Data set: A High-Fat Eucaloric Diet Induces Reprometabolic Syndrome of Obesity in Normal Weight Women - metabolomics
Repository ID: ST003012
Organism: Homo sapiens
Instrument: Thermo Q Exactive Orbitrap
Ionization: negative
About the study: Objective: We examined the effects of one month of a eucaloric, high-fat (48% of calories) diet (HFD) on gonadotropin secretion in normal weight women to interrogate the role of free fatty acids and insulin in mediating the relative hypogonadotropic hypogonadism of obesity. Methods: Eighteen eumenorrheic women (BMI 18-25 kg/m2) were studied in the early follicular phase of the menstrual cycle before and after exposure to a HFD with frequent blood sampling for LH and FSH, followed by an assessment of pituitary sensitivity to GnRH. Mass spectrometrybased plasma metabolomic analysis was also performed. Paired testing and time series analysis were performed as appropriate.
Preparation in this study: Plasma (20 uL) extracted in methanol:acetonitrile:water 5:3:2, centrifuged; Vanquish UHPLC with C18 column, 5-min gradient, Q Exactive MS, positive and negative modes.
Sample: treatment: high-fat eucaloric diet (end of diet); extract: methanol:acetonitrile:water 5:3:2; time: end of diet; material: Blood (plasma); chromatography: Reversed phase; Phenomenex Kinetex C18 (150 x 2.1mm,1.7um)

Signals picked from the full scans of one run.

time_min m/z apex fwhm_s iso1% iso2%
0.70 285.019 2.3e4 1 - -
0.70 153.066 2.8e4 6 - -
0.70 99.055 2.5e4 7 - -
0.70 108.055 1.8e4 12 - -
0.71 403.926 4.7e4 4 - -
0.71 122.032 2.0e4 9 - -
0.71 342.998 2.0e4 2 - -
0.71 344.017 2.0e4 5 - -
0.71 198.954 4.0e4 6 - -
0.71 156.924 3.0e4 4 - -
0.71 401.954 2.7e4 3 - -
0.71 330.034 2.3e4 5 - -
0.71 350.997 2.1e4 5 - -
0.71 110.071 2.0e4 5 - -
0.71 322.969 1.9e4 2 - -
0.71 155.865 1.9e4 2 - -
0.72 108.995 4.4e5 5 - -
0.72 135.894 2.3e5 27 - -
0.72 85.039 2.0e5 10 - -
0.72 176.043 1.7e5 8 - -
0.72 100.984 1.4e5 10 - -
0.72 115.919 1.2e5 15 - -
0.72 150.889 1.1e5 8 - -
0.72 92.927 1.1e5 5 - -
0.72 212.020 1.1e5 6 - -
0.72 137.891 7.4e4 27 - -
0.72 94.924 6.6e4 4 - -
0.72 148.988 5.5e4 5 - -
0.72 197.054 5.4e4 11 - -
0.72 105.044 5.4e4 10 - -
0.72 130.081 4.9e4 3 - -
0.72 196.894 4.6e4 11 - -
0.72 118.898 4.6e4 6 - -
0.72 132.945 4.5e4 7 - -
0.72 325.982 4.1e4 4 - -
0.72 383.987 3.9e4 4 - -
0.72 129.066 3.6e4 9 - -
0.72 186.973 3.4e4 6 - -
0.72 118.950 3.4e4 10 - -
0.72 109.994 3.3e4 4 - -
0.72 116.923 3.3e4 8 - -
0.72 187.009 3.1e4 6 - -
0.72 214.017 3.1e4 6 - -
0.72 152.886 2.9e4 10 - -
0.72 361.959 2.8e4 3 - -
0.72 138.986 2.7e4 4 - -
0.72 115.006 2.7e4 39 - -
0.72 79.029 2.7e4 12 - -
0.72 88.976 2.4e4 3 - -
0.72 138.889 2.4e4 15 - -
0.72 154.055 2.4e4 3 - -
0.72 144.974 2.2e4 8 - -
0.72 117.003 2.1e4 5 - -
0.72 155.070 2.1e4 3 - -
0.72 157.005 2.0e4 42 - -
0.72 352.997 1.8e4 3 - -
0.73 96.976 1.2e5 6 - -
0.73 99.005 1.1e5 7 - -
0.73 74.960 6.0e4 11 - -
0.74 274.021 2.3e4 5 - -
0.74 403.960 2.0e4 5 - -
0.74 222.976 1.8e4 12 - -
0.75 369.983 2.3e4 11 - -
0.77 195.905 1.9e5 33 8 -
0.77 192.911 6.1e4 21 - -
0.77 210.921 1.9e4 35 - -
0.77 133.922 1.8e4 13 - -
0.78 216.853 7.8e4 34 - -
0.80 238.870 5.0e4 40 - -
0.80 132.922 1.5e5 20 - -
0.81 279.039 1.9e4 8 - -
0.82 96.976 1.4e5 6 - -
0.82 168.077 1.4e5 14 - -
0.82 226.075 6.1e4 6 - -
0.82 196.902 4.2e4 12 - -
0.82 96.983 3.4e4 39 - -
0.82 170.079 3.4e4 5 - -
0.82 168.910 2.1e4 15 - -
0.83 130.956 6.0e4 36 - -
0.83 198.074 5.6e4 6 - -
0.83 237.871 4.6e4 40 - -
0.83 214.939 2.4e4 23 - -
0.83 161.011 2.3e4 27 - -
0.83 98.955 2.3e4 40 - -
0.83 461.965 2.0e4 13 - -
0.83 129.018 1.9e4 3 - -
0.83 240.871 6.6e4 39 - -
0.83 174.886 3.0e4 39 - -
0.83 130.082 2.2e4 5 - -
0.84 174.946 1.8e5 34 - -
0.84 135.030 8.2e4 8 - -
0.84 234.872 4.7e4 38 - -
0.84 196.885 2.0e4 33 - -
0.84 217.854 1.9e4 22 - -
0.87 239.871 2.7e4 37 - -
0.88 213.005 2.0e4 7 - -
0.89 116.923 4.6e4 13 - -
0.90 212.002 2.7e5 8 - -
0.90 130.065 4.2e4 7 - -
0.90 236.870 3.1e4 37 - -
